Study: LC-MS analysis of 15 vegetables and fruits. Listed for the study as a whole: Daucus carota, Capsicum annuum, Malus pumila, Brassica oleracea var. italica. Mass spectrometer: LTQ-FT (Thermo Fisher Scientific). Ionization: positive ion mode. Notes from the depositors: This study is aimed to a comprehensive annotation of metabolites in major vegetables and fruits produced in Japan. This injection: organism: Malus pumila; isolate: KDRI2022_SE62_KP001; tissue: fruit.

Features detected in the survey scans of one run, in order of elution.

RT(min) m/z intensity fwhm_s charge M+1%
37.76 593.124 1.7e4 39 - -
37.83 325.210 9.4e3 32 - -
37.88 865.198 3.2e4 99 - -
37.88 613.692 2.4e4 68 - -
37.95 578.988 2.1e4 31 - -
37.95 579.309 1.7e4 31 - -
37.99 722.675 3.5e4 40 - -
37.99 617.107 3.0e4 31 - -
37.99 579.018 2.4e4 31 - -
37.99 616.853 1.6e4 23 - -
38.03 1153.260 2.4e4 89 - -
38.03 163.060 1.2e4 33 - -
38.08 749.420 1.2e4 28 - -
38.28 295.102 1.3e4 11 - -
38.28 294.264 9.8e3 55 - -
38.34 436.339 1.6e4 39 - -
38.34 723.178 1.4e4 36 - -
38.39 357.119 1.8e4 14 - -
38.39 616.845 1.3e4 36 - -
38.51 309.097 3.3e4 28 - -
38.51 867.706 2.4e4 49 - -
38.51 469.227 2.3e4 12 - -
38.51 344.134 2.1e4 21 - -
38.51 666.182 1.8e4 12 - -
38.51 651.225 1.6e4 12 - -
38.68 1155.776 2.4e4 80 - -
38.68 707.185 1.7e4 38 - -
38.68 307.091 1.1e4 38 - -
38.74 309.118 2.7e4 13 - -
38.74 1298.818 2.2e4 17 - -
38.91 400.160 2.8e4 22 - -
38.97 325.139 3.3e4 15 - -
38.97 1298.302 2.0e4 46 2 144
39.03 329.141 1.7e4 17 - -
39.20 325.210 1.1e4 76 - -
39.20 841.128 9.9e3 35 - -
39.27 145.050 7.1e3 29 - -
39.33 899.201 2.6e4 27 - -
39.39 521.259 2.5e4 22 - -
39.39 905.165 1.5e4 21 - -
39.45 889.189 2.1e4 25 - -
39.45 881.192 1.7e4 39 - -
39.45 392.288 1.0e4 67 - -
39.45 611.607 1.0e4 52 - -
39.50 871.225 3.4e4 29 - -
39.68 967.417 3.0e4 52 - -
39.68 436.343 1.6e4 53 - -
39.73 375.126 3.2e4 14 - -
39.73 1125.877 2.1e4 49 - -
39.79 613.693 2.7e4 49 - -
39.79 750.988 2.5e4 54 - -
39.79 1124.115 2.1e4 62 - -
39.79 675.329 2.0e4 28 - -
39.79 163.060 1.2e4 108 - -
39.85 387.128 2.1e4 24 - -
39.85 273.076 1.9e4 24 - -
39.85 673.649 1.7e4 39 - -
39.98 614.033 2.3e4 14 - -
40.03 760.196 2.1e4 24 - -
40.09 535.181 2.6e4 28 - -
40.50 425.321 1.3e4 21 - -
40.55 881.202 1.4e4 33 - -
40.60 614.347 3.2e4 37 - -
40.65 614.739 3.2e4 34 - -
40.65 248.113 1.9e4 13 - -
40.70 605.162 2.5e4 20 - -
40.70 535.273 1.7e4 16 - -
40.77 843.096 2.2e4 16 - -
40.77 751.771 1.1e4 14 - -
40.83 581.155 1.8e4 40 - -
40.83 1009.725 8.2e3 18 - -
40.83 673.648 6.8e3 33 - -
40.88 846.066 1.2e4 51 1 86
40.88 1441.348 9.6e3 28 - -
40.98 615.091 6.7e3 19 - -
41.02 1299.812 2.3e4 70 - -
41.02 1300.299 1.5e4 30 - -
41.02 199.988 6.3e3 12 - -
41.07 533.258 3.1e4 22 - -
41.07 331.102 2.1e4 17 - -
41.07 294.263 1.1e4 267 - -
41.07 184.089 9.6e3 67 - -
41.07 292.058 5.6e3 26 - -
41.13 1443.825 8.2e3 31 - -
41.20 964.824 2.0e4 42 - -
41.20 614.038 8.3e3 54 - -
41.27 673.639 1.0e4 48 - -
41.33 337.091 3.3e4 18 - -
41.33 1442.843 1.5e4 81 - -
41.40 611.946 7.4e3 31 - -
41.45 448.216 1.7e4 14 - -
41.45 893.224 1.5e4 21 - -
41.45 377.061 1.5e4 18 - -
41.45 1444.326 8.6e3 18 - -
41.51 1139.279 1.6e4 36 - -
41.56 748.288 1.9e4 18 - -
41.56 287.221 6.3e3 48 - -
41.62 959.673 1.3e4 40 - -
41.87 751.770 1.0e4 28 - -
41.87 326.116 7.9e3 61 - -
41.87 581.164 7.0e3 19 - -
41.87 1121.977 6.4e3 38 - -
41.99 414.045 1.2e4 134 - -
42.04 547.331 2.2e4 16 - -
42.04 959.684 1.1e4 38 - -
42.09 289.164 1.0e4 12 - -
42.13 473.200 1.3e4 12 - -
42.13 673.647 6.4e3 27 - -
42.13 307.103 4.5e3 34 - -
42.19 485.237 3.1e4 14 - -
42.19 525.228 2.5e4 14 - -
42.19 503.248 2.4e4 14 - -
42.19 145.050 8.2e3 12 - -
42.25 292.060 8.6e3 111 - -
42.32 675.326 7.4e3 28 - -
42.41 829.354 1.7e4 31 - -
42.41 758.211 1.3e4 17 - -
42.41 749.421 7.3e3 33 - -
42.60 964.819 1.8e4 26 - -
42.67 893.221 9.8e3 28 - -
42.67 851.221 8.7e3 30 - -
42.67 271.188 5.6e3 34 - -
42.76 391.159 1.6e4 13 - -
42.76 227.983 5.0e3 72 - -
42.82 469.205 2.8e4 25 - -
42.82 385.092 1.8e4 87 - -
43.02 404.154 3.0e4 20 - -
43.02 466.265 2.6e4 20 - -
43.02 743.187 9.5e3 65 - -
43.10 471.220 2.0e4 24 - -
43.10 417.175 1.7e4 16 - -
43.10 959.679 1.6e4 58 - -
43.10 269.175 1.4e4 16 - -
43.10 751.770 8.6e3 31 - -
43.16 495.243 3.2e4 16 - -
43.16 614.318 2.9e4 56 - -
43.16 479.188 2.5e4 20 - -
43.22 309.190 3.2e4 16 - -
43.28 469.180 2.8e4 15 - -
43.28 250.208 5.1e3 49 - -
43.36 289.070 2.0e4 16 - -
43.36 266.232 1.0e4 31 - -
43.41 577.133 1.6e4 38 - -
43.41 1158.290 1.4e4 16 - -
43.54 531.166 2.3e4 39 - -
43.54 317.101 2.0e4 22 - -
43.60 326.115 5.6e3 30 - -
43.68 585.196 2.0e4 18 - -
43.73 866.201 1.3e4 24 - -
43.73 839.170 1.2e4 27 - -
43.73 460.754 1.1e4 23 - -
43.79 407.191 3.5e4 16 - -
43.79 445.147 2.8e4 16 - -
43.79 227.128 2.8e4 16 - -
43.94 385.146 1.8e4 19 - -
43.94 1105.772 1.2e4 31 - -
43.99 442.264 2.8e4 17 - -
43.99 615.792 1.8e4 232 - -
44.06 959.688 1.4e4 29 - -
44.11 503.187 2.4e4 31 - -
44.11 250.210 5.1e3 33 - -
44.16 1029.242 3.0e4 34 - -
44.16 436.341 1.2e4 275 - -
44.16 675.327 6.5e3 44 - -
44.16 271.188 6.0e3 42 - -
44.22 376.117 3.3e4 13 - -
44.22 469.204 1.2e4 33 - -
44.30 725.207 2.4e4 21 - -
44.30 751.776 1.0e4 28 - -
44.30 355.103 5.1e3 28 - -
44.46 505.264 3.1e4 29 - -
44.46 145.049 6.9e3 43 - -
44.63 295.102 1.8e4 20 - -
44.86 607.143 3.4e4 27 - -
44.86 569.065 1.8e4 13 - -
44.86 563.833 9.7e3 77 - -
44.86 750.983 9.4e3 74 - -
44.86 292.060 7.6e3 58 - -
44.94 471.219 3.0e4 36 - -
44.94 750.204 3.0e4 217 - -
44.94 664.131 2.8e4 17 - -
44.94 964.825 2.7e4 155 - -
44.94 671.966 2.7e4 169 - -
44.94 773.208 2.5e4 27 - -
44.94 1190.284 2.2e4 17 - -
44.94 466.265 2.2e4 17 - -
44.94 670.713 1.6e4 240 - -
45.01 676.596 1.2e4 269 - -
45.01 614.037 6.7e3 27 - -
45.08 309.118 3.4e4 22 - -
45.08 326.116 5.3e3 80 - -
45.37 291.086 3.4e4 21 - -
45.37 326.217 3.2e4 16 - -
45.43 392.287 1.2e4 94 - -
45.43 741.175 7.0e3 26 - -
45.49 959.678 1.4e4 58 - -
45.65 750.996 7.9e3 31 - -
45.81 453.118 1.7e4 19 - -
45.81 292.060 8.9e3 69 - -
45.89 227.982 6.8e3 28 - -
